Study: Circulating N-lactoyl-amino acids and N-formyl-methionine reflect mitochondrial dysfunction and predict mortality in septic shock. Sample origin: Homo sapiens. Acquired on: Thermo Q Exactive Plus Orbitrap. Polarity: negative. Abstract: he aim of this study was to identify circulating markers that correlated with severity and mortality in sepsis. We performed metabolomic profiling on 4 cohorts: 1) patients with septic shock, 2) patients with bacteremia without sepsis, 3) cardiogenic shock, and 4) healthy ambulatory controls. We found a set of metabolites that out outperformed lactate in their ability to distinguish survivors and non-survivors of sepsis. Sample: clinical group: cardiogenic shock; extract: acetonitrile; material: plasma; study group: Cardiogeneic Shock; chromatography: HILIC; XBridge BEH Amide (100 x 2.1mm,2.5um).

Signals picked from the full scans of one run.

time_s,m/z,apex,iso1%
922,80.917,3.6e4,-
922,242.985,3.5e4,-
922,301.968,3.4e4,-
922,77.970,3.0e4,-
923,101.061,8.0e5,-
923,311.169,1.3e5,20
923,126.017,1.0e5,-
923,191.108,8.4e4,-
923,256.237,7.7e4,-
923,339.200,7.6e4,-
923,265.075,6.4e4,-
923,265.148,5.9e4,-
923,297.153,5.7e4,-
923,330.919,5.5e4,26
923,80.012,5.2e4,-
923,169.834,4.5e4,-
923,167.837,4.1e4,-
923,160.950,2.6e4,-
923,379.909,2.5e4,-
923,322.950,2.5e4,-
923,241.218,2.4e4,-
924,83.025,1.0e6,-
924,85.005,9.0e5,-
924,97.041,7.0e5,-
924,76.970,3.9e5,-
924,95.025,3.6e5,-
924,283.264,2.9e5,21
924,93.010,2.6e5,-
924,126.905,2.1e5,-
924,95.981,1.4e5,-
924,159.010,1.1e5,-
924,84.009,1.1e5,-
924,104.026,8.8e4,-
924,116.934,6.9e4,-
924,77.015,5.0e4,-
924,101.981,4.9e4,-
924,102.010,4.1e4,-
924,92.928,4.1e4,-
924,74.962,4.0e4,-
924,312.908,3.4e4,-
924,156.955,3.2e4,-
924,158.912,3.2e4,-
924,146.966,2.6e4,-
924,162.960,2.6e4,-
